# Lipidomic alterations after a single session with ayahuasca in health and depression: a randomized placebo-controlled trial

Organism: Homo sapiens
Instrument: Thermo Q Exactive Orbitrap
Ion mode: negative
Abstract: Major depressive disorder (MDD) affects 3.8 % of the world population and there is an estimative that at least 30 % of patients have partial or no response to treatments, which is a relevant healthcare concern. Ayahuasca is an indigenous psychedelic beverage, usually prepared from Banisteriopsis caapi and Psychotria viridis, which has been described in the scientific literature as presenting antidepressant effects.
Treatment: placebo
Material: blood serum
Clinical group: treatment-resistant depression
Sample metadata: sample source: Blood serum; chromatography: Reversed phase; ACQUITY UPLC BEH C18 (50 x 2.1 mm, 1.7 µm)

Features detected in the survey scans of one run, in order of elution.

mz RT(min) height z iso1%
253.0306 0.92 7.7e4 - -
313.2385 0.92 7.2e4 - -
398.9275 0.92 7.2e4 - -
262.9896 0.93 2.5e5 - -
373.0105 0.93 9.6e4 - -
463.0123 0.93 8.1e4 - -
321.0801 0.95 3.4e5 - -
149.0454 0.95 2.8e5 - -
141.0608 0.95 2.3e5 - -
418.9672 0.95 2.0e5 - -
225.0617 0.95 1.9e5 - -
125.9001 0.95 1.3e5 - -
148.9911 0.95 1.1e5 - -
129.0194 0.95 9.6e4 - -
452.0720 0.95 7.6e4 - -
131.0350 0.96 4.2e5 - -
265.1480 0.96 3.9e5 - -
199.0378 0.96 3.4e5 - -
243.0621 0.96 2.7e5 - -
163.0612 0.96 2.5e5 - -
279.0390 0.96 2.2e5 - -
263.0179 0.96 1.9e5 - -
125.0244 0.96 1.6e5 - -
298.9895 0.96 1.5e5 - -
293.0491 0.96 1.4e5 - -
306.0579 0.96 1.2e5 - -
534.8203 0.96 1.2e5 - -
261.0591 0.96 1.1e5 - -
281.0359 0.96 1.0e5 - -
112.0016 0.96 7.7e4 - -
249.1495 0.96 7.2e4 - -
141.0261 0.97 1.1e5 - -
415.8869 0.97 9.7e4 - -
221.0931 0.97 9.4e4 - -
221.0666 0.98 4.7e5 - -
358.9454 0.98 2.7e5 - -
277.1809 0.98 1.4e5 - -
597.2551 0.98 1.3e5 - -
220.9959 0.98 1.2e5 - -
209.0670 0.98 9.7e4 - -
195.0870 0.98 9.4e4 - -
181.0716 1.00 2.7e5 - -
169.1234 1.00 1.8e5 - -
135.0314 1.00 1.7e5 - -
396.8763 1.00 1.2e5 - -
257.0519 1.00 9.6e4 - -
818.5828 1.00 8.3e4 - -
475.8533 1.00 8.1e4 - -
407.1711 1.00 8.1e4 - -
467.1919 1.01 2.6e5 - -
141.0624 1.01 1.9e5 - -
173.0931 1.01 1.5e5 - -
440.9490 1.01 1.1e5 - -
234.9287 1.01 8.7e4 - -
217.0482 1.02 2.4e5 - -
245.9968 1.02 1.2e5 - -
241.1809 1.02 1.1e5 - -
219.0455 1.02 9.4e4 - -
375.1812 1.03 4.5e5 1 30
151.0400 1.03 4.5e5 - -
136.0166 1.03 2.0e5 - -
140.9731 1.03 1.9e5 - -
517.2056 1.03 1.4e5 - -
433.2080 1.03 1.1e5 - -
168.0302 1.03 8.4e4 - -
343.1398 1.03 8.1e4 - -
283.1187 1.03 8.1e4 - -
333.1111 1.05 4.7e5 1 17
277.1081 1.05 3.2e5 - -
262.0698 1.05 2.6e5 - -
135.0452 1.05 2.3e5 - -
306.0265 1.05 1.6e5 - -
304.9642 1.05 1.2e5 - -
467.3127 1.05 1.1e5 - -
301.1447 1.05 8.1e4 - -
357.1555 1.06 4.2e5 1 23
146.0247 1.06 2.6e5 - -
474.8540 1.06 2.1e5 - -
496.8900 1.06 1.7e5 - -
514.3244 1.06 1.6e5 - -
125.0431 1.06 1.1e5 - -
265.0443 1.06 1.0e5 - -
183.1390 1.06 9.6e4 - -
360.1299 1.06 9.0e4 - -
215.1651 1.06 8.0e4 - -
375.2020 1.06 7.4e4 - -
463.1976 1.07 1.8e5 - -
144.0277 1.07 1.5e5 - -
316.9244 1.07 1.4e5 - -
487.3058 1.07 1.3e5 - -
146.9720 1.07 1.2e5 - -
254.9066 1.07 1.1e5 - -
388.0297 1.07 8.6e4 - -
146.9829 1.07 8.1e4 - -
142.9098 1.07 7.9e4 - -
361.1867 1.07 7.1e4 - -
480.1873 1.08 4.5e5 1 22
274.9718 1.08 3.7e5 - -
112.0517 1.08 2.9e5 - -
421.2239 1.08 1.4e5 - -
237.9499 1.08 1.0e5 - -
401.2179 1.08 8.2e4 - -
140.9720 1.10 2.0e5 - -
396.1461 1.10 1.6e5 - -
356.9761 1.10 9.8e4 - -
331.1762 1.10 7.6e4 - -
285.0857 1.11 2.9e5 - -
393.1716 1.11 1.5e5 - -
165.0408 1.11 1.1e5 - -
796.3553 1.12 3.9e5 1 42
125.9001 1.12 1.1e5 - -
769.3365 1.13 2.5e5 1 59
158.0611 1.13 2.0e5 - -
249.0492 1.13 1.2e5 - -
319.0339 1.13 1.2e5 - -
279.9179 1.13 8.0e4 - -
222.0303 1.13 7.5e4 - -
214.9686 1.13 7.5e4 - -
198.0747 1.14 4.1e5 - -
246.0747 1.14 4.0e5 - -
141.0113 1.14 3.7e5 - -
491.2288 1.14 3.0e5 1 29
380.0327 1.14 2.7e5 - -
519.2233 1.14 2.1e5 - -
147.0450 1.14 1.2e5 - -
188.0460 1.14 1.2e5 - -
294.0936 1.14 1.1e5 - -
215.0651 1.14 9.7e4 - -
391.2858 1.14 8.2e4 - -
616.8235 1.14 7.3e4 - -
355.9778 1.16 4.2e5 - -
170.0434 1.16 2.4e5 - -
148.9701 1.16 2.3e5 - -
520.2261 1.16 1.2e5 - -
385.9705 1.16 1.1e5 - -
150.0018 1.17 3.3e5 - -
352.9489 1.18 1.1e5 - -
128.0354 1.18 1.0e5 - -
227.0649 1.19 4.0e5 - -
835.3918 1.19 2.4e5 1 62
271.2280 1.19 9.6e4 - -
307.9931 1.21 2.0e5 - -
196.0591 1.21 2.0e5 - -
127.0513 1.21 1.7e5 - -
197.1547 1.21 1.3e5 - -
336.8936 1.21 7.9e4 - -
278.0006 1.22 3.0e5 - -
203.0202 1.22 2.4e5 - -
189.0129 1.22 2.3e5 - -
161.9939 1.22 1.5e5 - -
104.0354 1.22 1.4e5 - -
407.1871 1.22 1.3e5 - -
838.3646 1.22 9.6e4 - -
357.9745 1.22 7.8e4 - -
442.8668 1.22 7.5e4 - -
205.0175 1.22 7.4e4 - -
410.1620 1.23 1.6e5 - -
156.0277 1.23 1.6e5 - -
186.0384 1.23 1.4e5 - -
270.8985 1.23 7.9e4 - -
477.2493 1.24 1.9e5 - -
218.9634 1.24 1.1e5 - -
117.0558 1.24 7.5e4 - -
475.8536 1.24 7.2e4 - -
433.9551 1.26 1.2e5 - -
239.0957 1.26 7.5e4 - -
659.3224 1.26 7.5e4 - -
695.2997 1.27 2.9e5 1 43
234.9758 1.28 1.2e5 - -
118.0511 1.31 1.5e5 - -
755.0718 1.31 1.2e5 1 40
178.0954 1.31 7.6e4 - -
758.0468 1.32 3.6e5 1 28
203.0285 1.32 1.5e5 - -
131.0462 1.32 1.5e5 - -
279.9179 1.32 1.1e5 - -
216.0237 1.32 8.9e4 - -
223.1703 1.32 8.5e4 - -
519.2596 1.33 9.6e4 - -
238.9940 1.35 2.0e5 - -
270.9351 1.35 1.8e5 - -
467.3119 1.35 1.5e5 - -
430.8607 1.35 1.2e5 - -
146.9718 1.35 1.1e5 - -
408.8790 1.37 1.0e5 - -
172.9499 1.37 7.3e4 - -
330.9017 1.38 1.6e5 - -
762.3576 1.38 1.5e5 - -
142.9751 1.38 1.4e5 - -
162.9398 1.38 9.8e4 - -
764.3287 1.38 8.9e4 - -
295.2280 1.38 7.3e4 - -
761.3543 1.39 1.9e5 - -
412.9047 1.39 1.8e5 - -
141.0626 1.39 1.5e5 - -
141.0113 1.40 3.7e5 - -
146.9596 1.40 1.2e5 - -
424.1779 1.40 8.4e4 - -
625.1639 1.42 1.1e5 - -
125.9001 1.42 1.1e5 - -
